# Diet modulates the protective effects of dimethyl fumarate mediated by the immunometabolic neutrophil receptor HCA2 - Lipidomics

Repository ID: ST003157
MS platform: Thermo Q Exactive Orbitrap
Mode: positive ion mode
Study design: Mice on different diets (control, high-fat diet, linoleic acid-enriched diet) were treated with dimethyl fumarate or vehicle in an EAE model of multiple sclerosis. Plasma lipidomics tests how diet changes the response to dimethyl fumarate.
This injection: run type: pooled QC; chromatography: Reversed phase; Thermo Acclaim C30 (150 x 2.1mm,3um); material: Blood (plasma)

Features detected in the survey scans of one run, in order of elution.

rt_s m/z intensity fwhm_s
702 1578.146 2.5e6 17
702 2052.004 2.3e6 14
702 1657.702 2.0e6 14
702 1624.679 1.7e6 16
702 1251.399 1.7e6 20
702 2029.462 1.6e6 24
702 2054.991 1.6e6 14
702 2448.771 1.5e6 16
702 1682.709 1.5e6 14
702 2029.966 1.4e6 16
702 1655.214 1.3e6 23
702 1712.180 1.1e6 20
702 1704.192 1.1e6 18
702 1564.165 1.1e6 14
702 1669.694 1.0e6 18
702 1233.399 9.7e5 23
702 1667.190 9.3e5 18
702 1678.186 8.1e5 23
702 1632.690 8.0e5 26
705 1586.212 7.2e6 14
705 1646.707 4.5e6 14
705 1632.227 3.4e6 16
705 1634.231 2.9e6 18
705 1608.193 2.8e6 46
705 1227.394 2.1e6 26
705 1645.701 2.1e6 16
705 1633.703 2.0e6 14
705 2076.003 1.9e6 14
705 842.602 1.9e6 26
705 1682.207 1.8e6 18
705 2058.994 1.6e6 10
705 1639.692 1.4e6 20
705 1738.197 1.4e6 21
705 1635.711 1.3e6 14
705 1229.915 1.3e6 14
705 2045.492 1.2e6 10
705 2046.993 1.2e6 14
705 1688.178 1.2e6 29
705 2032.490 1.2e6 14
705 1651.707 1.2e6 18
705 824.109 1.1e6 17
705 1242.916 9.8e5 17
705 2458.799 9.8e5 17
705 1626.695 9.5e5 20
705 2059.492 9.1e5 14
705 1679.684 7.1e5 21
709 812.698 7.3e6 21
709 1588.165 5.8e6 18
709 797.655 5.4e6 13
709 1641.190 1.9e6 14
709 635.541 1.8e6 13
709 1286.395 1.4e6 20
709 1274.900 1.4e6 19
709 847.099 1.3e6 21
709 1613.694 1.0e6 19
709 1221.899 9.7e5 17
709 1616.173 9.4e5 26
709 1692.187 9.3e5 23
712 791.614 3.8e6 19
712 850.571 2.9e6 30
712 1532.199 2.6e6 16
712 798.542 2.0e6 13
712 1606.214 1.6e6 16
712 835.100 1.5e6 29
712 1629.201 1.5e6 17
712 864.574 1.2e6 32
712 1275.399 9.1e5 23
715 902.586 1.2e7 29
715 1558.213 3.3e6 16
715 816.588 2.6e6 19
715 613.556 2.0e6 19
715 1207.398 1.2e6 16
715 1219.900 6.4e5 13
718 742.573 9.0e6 19
718 1580.197 3.8e6 13
718 1554.184 2.1e6 16
718 1636.231 2.0e6 30
718 970.574 1.9e6 22
718 848.652 1.6e6 16
718 872.653 1.5e6 12
718 1194.893 1.0e6 13
718 1038.561 9.9e5 19
718 893.561 9.7e5 22
718 1613.227 8.5e5 9
718 764.618 8.3e5 13
718 1246.908 7.9e5 13
718 829.604 7.8e5 13
718 1528.164 5.3e5 12
718 821.589 3.7e5 18
721 846.598 1.3e7 19
721 914.586 2.3e6 19
721 919.576 1.8e6 22
721 771.639 1.4e6 15
721 746.677 1.1e6 22
721 1468.891 9.5e5 12
721 828.630 9.0e5 12
721 1593.200 6.3e5 9
721 1490.870 5.8e5 9
721 862.579 4.4e5 15
721 1106.551 4.3e5 18
